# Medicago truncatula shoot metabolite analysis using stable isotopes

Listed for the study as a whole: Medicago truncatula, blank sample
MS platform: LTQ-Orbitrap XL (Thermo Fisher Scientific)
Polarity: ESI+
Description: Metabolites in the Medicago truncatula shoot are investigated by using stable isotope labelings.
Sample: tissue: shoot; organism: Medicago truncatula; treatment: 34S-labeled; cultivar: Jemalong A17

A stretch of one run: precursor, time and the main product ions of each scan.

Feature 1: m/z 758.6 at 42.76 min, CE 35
    Mz 496.4 Int 100
    Mz 502.7 Int 91
    Mz 497.4 Int 87
    Mz 478.5 Int 59
    Mz 503.4 Int 51
    Mz 751.4 Int 51
    Mz 576.5 Int 47
    Mz 617.7 Int 47
    Mz 629.5 Int 39
    Mz 479.4 Int 37

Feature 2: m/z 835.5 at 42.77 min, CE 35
    Mz 693.5 Int 100
    Mz 817.6 Int 65
    Mz 773.4 Int 59
    Mz 775.6 Int 57
    Mz 774.5 Int 39
    Mz 776.6 Int 33
    Mz 579.4 Int 27
    Mz 791.5 Int 19
    Mz 651.8 Int 19
    Mz 694.5 Int 17

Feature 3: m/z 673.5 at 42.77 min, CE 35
    Mz 575.6 Int 100
    Mz 655.4 Int 41
    Mz 615.5 Int 16
    Mz 613.2 Int 13
    Mz 654.6 Int 9
    Mz 627.5 Int 9
    Mz 417.2 Int 8
    Mz 313.5 Int 7
    Mz 425.3 Int 7
    Mz 245.4 Int 6

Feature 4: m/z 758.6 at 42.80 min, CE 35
    Mz 503.6 Int 100
    Mz 496.4 Int 90
    Mz 502.7 Int 48
    Mz 504.4 Int 42
    Mz 741.6 Int 41
    Mz 497.4 Int 37
    Mz 618.3 Int 27
    Mz 478.9 Int 26
    Mz 742.6 Int 24
    Mz 479.5 Int 23

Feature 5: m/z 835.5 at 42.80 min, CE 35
    Mz 693.5 Int 100
    Mz 816.7 Int 97
    Mz 817.4 Int 90
    Mz 775.6 Int 88
    Mz 776.5 Int 74
    Mz 774.8 Int 61
    Mz 575.4 Int 59
    Mz 692.7 Int 45
    Mz 773.2 Int 37
    Mz 818.2 Int 34

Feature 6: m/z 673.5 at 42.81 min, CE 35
    Mz 575.5 Int 100
    Mz 655.0 Int 35
    Mz 655.6 Int 19
    Mz 613.6 Int 13
    Mz 641.5 Int 13
    Mz 425.4 Int 11
    Mz 581.0 Int 7
    Mz 407.4 Int 7
    Mz 601.5 Int 7
    Mz 614.4 Int 6

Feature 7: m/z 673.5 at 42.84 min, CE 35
    Mz 575.5 Int 100
    Mz 655.5 Int 23
    Mz 425.6 Int 16
    Mz 615.5 Int 8
    Mz 654.6 Int 7
    Mz 485.4 Int 7
    Mz 613.5 Int 7
    Mz 373.2 Int 5
    Mz 659.6 Int 5
    Mz 323.7 Int 5

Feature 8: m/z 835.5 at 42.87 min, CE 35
    Mz 693.7 Int 100
    Mz 775.6 Int 80
    Mz 694.5 Int 62
    Mz 817.9 Int 54
    Mz 817.2 Int 39
    Mz 575.5 Int 39
    Mz 772.3 Int 35
    Mz 773.1 Int 32
    Mz 663.6 Int 25
    Mz 454.5 Int 24

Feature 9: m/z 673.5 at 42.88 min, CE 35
    Mz 575.6 Int 100
    Mz 655.6 Int 33
    Mz 654.5 Int 20
    Mz 615.4 Int 18
    Mz 637.7 Int 13
    Mz 425.1 Int 9
    Mz 643.6 Int 7
    Mz 345.1 Int 7
    Mz 641.4 Int 6
    Mz 425.7 Int 6

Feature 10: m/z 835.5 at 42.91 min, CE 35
    Mz 693.6 Int 100
    Mz 817.5 Int 71
    Mz 693.0 Int 69
    Mz 775.6 Int 63
    Mz 774.5 Int 46
    Mz 575.6 Int 42
    Mz 579.5 Int 39
    Mz 776.5 Int 32
    Mz 678.7 Int 30
    Mz 772.5 Int 25

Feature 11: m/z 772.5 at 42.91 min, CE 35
    Mz 754.3 Int 100
    Mz 631.4 Int 72
    Mz 613.4 Int 64
    Mz 351.3 Int 6
    Mz 629.7 Int 4
    Mz 337.4 Int 4
    Mz 628.7 Int 3
    Mz 277.2 Int 3
    Mz 736.6 Int 2

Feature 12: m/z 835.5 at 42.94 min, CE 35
    Mz 693.6 Int 100
    Mz 773.6 Int 66
    Mz 817.3 Int 58
    Mz 775.6 Int 43
    Mz 693.0 Int 42
    Mz 774.7 Int 38
    Mz 694.5 Int 37
    Mz 776.5 Int 34
    Mz 761.2 Int 32
    Mz 691.8 Int 29

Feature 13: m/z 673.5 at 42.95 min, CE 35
    Mz 575.6 Int 100
    Mz 655.6 Int 22
    Mz 425.5 Int 17
    Mz 615.4 Int 16
    Mz 654.8 Int 13
    Mz 313.3 Int 11
    Mz 586.7 Int 8
    Mz 568.0 Int 7
    Mz 407.2 Int 7
    Mz 545.9 Int 7

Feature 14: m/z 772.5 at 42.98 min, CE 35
    Mz 754.3 Int 100
    Mz 613.4 Int 59
    Mz 631.5 Int 59
    Mz 630.8 Int 7
    Mz 337.5 Int 5
    Mz 351.3 Int 4
    Mz 629.6 Int 4
    Mz 277.3 Int 3
    Mz 628.5 Int 3

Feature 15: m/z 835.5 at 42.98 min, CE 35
    Mz 693.3 Int 100
    Mz 775.6 Int 71
    Mz 776.6 Int 70
    Mz 817.4 Int 68
    Mz 575.7 Int 62
    Mz 694.3 Int 38
    Mz 791.5 Int 37
    Mz 773.6 Int 35
    Mz 637.2 Int 31
    Mz 774.6 Int 27

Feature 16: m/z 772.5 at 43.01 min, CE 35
    Mz 754.3 Int 100
    Mz 631.4 Int 67
    Mz 613.4 Int 65
    Mz 629.7 Int 5
    Mz 337.4 Int 5
    Mz 628.7 Int 5
    Mz 351.3 Int 4
    Mz 277.2 Int 3

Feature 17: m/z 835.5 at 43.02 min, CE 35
    Mz 693.5 Int 100
    Mz 817.2 Int 77
    Mz 773.5 Int 74
    Mz 575.6 Int 67
    Mz 775.9 Int 54
    Mz 789.7 Int 46
    Mz 721.6 Int 44
    Mz 694.6 Int 42
    Mz 817.9 Int 39
    Mz 578.7 Int 33

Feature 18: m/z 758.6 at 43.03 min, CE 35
    Mz 496.3 Int 100
    Mz 502.7 Int 49
    Mz 615.3 Int 45
    Mz 502.0 Int 36
    Mz 616.7 Int 32
    Mz 659.5 Int 27
    Mz 520.6 Int 27
    Mz 699.1 Int 26
    Mz 603.6 Int 22
    Mz 741.6 Int 21

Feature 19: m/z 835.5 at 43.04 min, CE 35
    Mz 775.6 Int 100
    Mz 693.5 Int 100
    Mz 774.0 Int 58
    Mz 818.1 Int 27
    Mz 817.2 Int 27
    Mz 773.2 Int 26
    Mz 694.6 Int 26
    Mz 776.5 Int 25
    Mz 721.6 Int 18
    Mz 575.4 Int 18

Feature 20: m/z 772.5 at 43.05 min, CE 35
    Mz 754.4 Int 100
    Mz 631.3 Int 72
    Mz 613.5 Int 63
    Mz 351.4 Int 5
    Mz 629.7 Int 4
    Mz 337.4 Int 4
    Mz 628.8 Int 4
    Mz 277.3 Int 3

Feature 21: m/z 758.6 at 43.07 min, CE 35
    Mz 497.4 Int 100
    Mz 503.5 Int 62
    Mz 479.4 Int 48
    Mz 478.4 Int 39
    Mz 496.4 Int 36
    Mz 502.9 Int 30
    Mz 750.0 Int 25
    Mz 741.6 Int 24
    Mz 713.7 Int 23
    Mz 715.9 Int 20

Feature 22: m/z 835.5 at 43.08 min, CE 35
    Mz 693.4 Int 100
    Mz 694.4 Int 75
    Mz 817.7 Int 72
    Mz 776.5 Int 67
    Mz 775.5 Int 63
    Mz 575.7 Int 63
    Mz 774.6 Int 62
    Mz 773.6 Int 50
    Mz 721.3 Int 43
    Mz 777.4 Int 40

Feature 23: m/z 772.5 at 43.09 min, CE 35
    Mz 754.3 Int 100
    Mz 631.3 Int 69
    Mz 613.5 Int 64
    Mz 629.6 Int 6
    Mz 351.4 Int 4
    Mz 628.6 Int 4
    Mz 277.2 Int 4
    Mz 337.3 Int 2

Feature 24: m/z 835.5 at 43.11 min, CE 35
    Mz 693.1 Int 100
    Mz 775.4 Int 59
    Mz 693.8 Int 45
    Mz 817.4 Int 33
    Mz 721.3 Int 30
    Mz 694.5 Int 28
    Mz 776.2 Int 27
    Mz 774.5 Int 27
    Mz 789.4 Int 19
    Mz 791.0 Int 17

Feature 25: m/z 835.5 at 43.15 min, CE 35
    Mz 693.6 Int 100
    Mz 775.4 Int 65
    Mz 692.7 Int 55
    Mz 816.5 Int 49
    Mz 773.4 Int 37
    Mz 774.6 Int 29
    Mz 817.2 Int 26
    Mz 578.6 Int 25
    Mz 789.8 Int 24
    Mz 694.4 Int 24

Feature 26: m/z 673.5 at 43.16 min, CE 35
    Mz 575.5 Int 100
    Mz 655.5 Int 48
    Mz 425.5 Int 23
    Mz 614.3 Int 16
    Mz 615.6 Int 16
    Mz 654.6 Int 15
    Mz 407.5 Int 9
    Mz 629.5 Int 9
    Mz 435.3 Int 9
    Mz 641.4 Int 9

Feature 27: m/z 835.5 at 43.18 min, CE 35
    Mz 693.4 Int 100
    Mz 775.5 Int 59
    Mz 816.7 Int 59
    Mz 817.6 Int 54
    Mz 773.6 Int 34
    Mz 579.5 Int 27
    Mz 694.3 Int 26
    Mz 774.5 Int 21
    Mz 721.5 Int 20
    Mz 789.4 Int 19

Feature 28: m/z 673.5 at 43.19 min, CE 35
    Mz 575.5 Int 100
    Mz 655.6 Int 29
    Mz 425.4 Int 23
    Mz 641.5 Int 11
    Mz 654.8 Int 8
    Mz 613.4 Int 7
    Mz 251.2 Int 7
    Mz 435.2 Int 7
    Mz 629.8 Int 6
    Mz 599.5 Int 6

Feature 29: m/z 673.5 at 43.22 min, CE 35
    Mz 575.6 Int 100
    Mz 655.6 Int 27
    Mz 425.4 Int 18
    Mz 613.3 Int 16
    Mz 654.9 Int 15
    Mz 502.4 Int 9
    Mz 615.5 Int 9
    Mz 339.4 Int 7
    Mz 637.8 Int 6
    Mz 407.6 Int 6

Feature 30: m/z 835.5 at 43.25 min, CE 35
    Mz 694.3 Int 100
    Mz 693.2 Int 86
    Mz 817.5 Int 83
    Mz 773.6 Int 82
    Mz 775.6 Int 52
    Mz 774.8 Int 41
    Mz 776.5 Int 40
    Mz 679.1 Int 36
    Mz 745.5 Int 35
    Mz 705.5 Int 31
